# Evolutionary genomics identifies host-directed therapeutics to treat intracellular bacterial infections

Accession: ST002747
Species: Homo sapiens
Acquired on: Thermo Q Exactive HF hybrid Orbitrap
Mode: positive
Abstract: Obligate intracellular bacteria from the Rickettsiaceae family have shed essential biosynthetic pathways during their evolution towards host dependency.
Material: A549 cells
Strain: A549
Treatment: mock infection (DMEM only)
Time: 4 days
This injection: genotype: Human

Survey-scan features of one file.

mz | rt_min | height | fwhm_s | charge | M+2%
235.117 | 1.14 | 2.2e5 | 2 | - | -
254.160 | 1.15 | 2.0e6 | 2 | - | -
237.133 | 1.15 | 1.0e6 | 2 | - | -
199.169 | 1.15 | 5.2e5 | 3 | - | -
229.064 | 1.15 | 4.4e5 | 2 | - | -
151.096 | 1.15 | 3.3e5 | 7 | - | -
182.997 | 1.15 | 3.0e5 | 12 | - | -
306.191 | 1.15 | 2.8e5 | 8 | - | -
303.042 | 1.15 | 2.8e5 | 2 | - | -
399.977 | 1.15 | 2.5e5 | 4 | - | -
290.160 | 1.16 | 2.5e6 | 3 | 1 | -
172.133 | 1.16 | 1.8e6 | 3 | 1 | -
223.118 | 1.16 | 1.8e6 | 2 | - | -
186.149 | 1.16 | 1.4e6 | 2 | - | -
218.139 | 1.16 | 1.3e6 | 3 | 1 | -
336.201 | 1.16 | 1.2e6 | 4 | 1 | -
195.123 | 1.16 | 9.4e5 | 2 | - | -
254.047 | 1.16 | 6.5e5 | 3 | - | -
155.107 | 1.16 | 5.6e5 | 6 | - | -
181.014 | 1.16 | 5.5e5 | 8 | - | -
109.101 | 1.16 | 5.2e5 | 8 | - | -
133.086 | 1.16 | 4.9e5 | 2 | - | -
213.983 | 1.16 | 4.2e5 | 9 | - | -
370.259 | 1.16 | 3.8e5 | 2 | - | -
243.123 | 1.16 | 2.4e5 | 6 | - | -
332.170 | 1.16 | 2.3e5 | 4 | - | -
234.097 | 1.16 | 7.3e5 | 19 | - | -
151.032 | 1.16 | 4.5e5 | 2 | - | -
318.191 | 1.16 | 4.0e5 | 6 | - | -
222.016 | 1.16 | 2.8e5 | 3 | - | -
182.941 | 1.16 | 2.5e5 | 9 | - | -
298.186 | 1.17 | 4.5e5 | 2 | - | -
284.170 | 1.18 | 2.5e6 | 2 | - | -
240.180 | 1.18 | 2.2e6 | 2 | - | -
200.128 | 1.18 | 1.5e6 | 2 | 1 | -
145.097 | 1.18 | 1.2e6 | 2 | - | -
376.190 | 1.18 | 7.9e5 | 2 | 1 | -
295.211 | 1.18 | 6.3e5 | 2 | - | -
312.238 | 1.18 | 6.0e5 | 2 | - | -
141.091 | 1.18 | 4.8e5 | 7 | - | -
277.121 | 1.18 | 4.7e5 | 2 | - | -
274.128 | 1.18 | 4.2e5 | 2 | - | -
292.175 | 1.18 | 4.2e5 | 4 | - | -
156.102 | 1.18 | 3.9e5 | 2 | - | -
139.996 | 1.18 | 3.2e5 | 22 | - | -
170.985 | 1.18 | 2.7e5 | 10 | - | -
385.962 | 1.18 | 2.7e5 | 3 | - | -
281.058 | 1.18 | 2.7e5 | 3 | - | -
114.066 | 1.18 | 2.6e5 | 16 | - | -
159.102 | 1.18 | 2.6e5 | 2 | - | -
159.113 | 1.18 | 2.4e5 | 2 | - | -
267.144 | 1.18 | 2.4e5 | 2 | - | -
304.175 | 1.18 | 7.8e5 | 4 | 1 | -
261.072 | 1.18 | 7.2e5 | 2 | - | -
207.996 | 1.18 | 4.0e5 | 2 | - | -
240.032 | 1.18 | 3.5e5 | 4 | - | -
225.015 | 1.18 | 3.2e5 | 9 | - | -
238.165 | 1.18 | 2.4e5 | 4 | - | -
154.123 | 1.19 | 2.5e5 | 4 | - | -
191.164 | 1.20 | 5.0e5 | 2 | - | -
125.060 | 1.20 | 2.7e5 | 5 | - | -
128.107 | 1.20 | 1.4e6 | 3 | - | -
254.196 | 1.20 | 3.2e5 | 5 | - | -
214.077 | 1.20 | 3.0e5 | 5 | - | -
214.101 | 1.20 | 2.8e5 | 2 | - | -
259.016 | 1.21 | 2.4e6 | 2 | - | -
117.091 | 1.21 | 1.6e6 | 3 | 1 | 5
404.946 | 1.21 | 1.4e6 | 2 | - | -
210.134 | 1.21 | 9.5e5 | 3 | - | -
144.138 | 1.21 | 9.5e5 | 2 | - | -
328.196 | 1.21 | 7.5e5 | 2 | - | -
238.201 | 1.21 | 6.2e5 | 2 | - | -
363.920 | 1.21 | 6.2e5 | 2 | - | -
175.133 | 1.21 | 4.9e5 | 2 | - | -
284.207 | 1.21 | 3.8e5 | 2 | - | -
236.149 | 1.21 | 3.6e5 | 2 | - | -
217.990 | 1.21 | 3.3e5 | 2 | - | -
261.017 | 1.21 | 3.1e5 | 2 | - | -
256.154 | 1.21 | 2.8e5 | 5 | - | -
129.959 | 1.22 | 7.3e5 | 20 | - | -
216.196 | 1.22 | 7.3e5 | 2 | - | -
117.102 | 1.22 | 7.0e5 | 3 | - | -
276.180 | 1.22 | 5.4e5 | 2 | - | -
107.070 | 1.22 | 4.8e5 | 3 | - | -
235.190 | 1.22 | 3.5e5 | 2 | - | -
196.159 | 1.22 | 3.0e5 | 6 | - | -
222.134 | 1.22 | 2.9e5 | 2 | - | -
362.254 | 1.22 | 2.3e5 | 2 | - | -
282.042 | 1.22 | 2.3e5 | 5 | - | -
165.112 | 1.22 | 2.5e6 | 2 | - | -
182.139 | 1.22 | 9.0e5 | 2 | - | -
267.042 | 1.22 | 8.5e5 | 2 | - | -
222.052 | 1.22 | 4.6e5 | 2 | - | -
231.105 | 1.22 | 4.0e5 | 2 | - | -
215.164 | 1.22 | 3.0e5 | 3 | - | -
254.160 | 1.23 | 2.0e6 | 2 | 1 | -
160.133 | 1.23 | 1.2e6 | 2 | - | -
180.022 | 1.23 | 8.3e5 | 8 | - | -
217.180 | 1.23 | 7.5e5 | 3 | - | -
372.223 | 1.23 | 6.6e5 | 2 | - | -
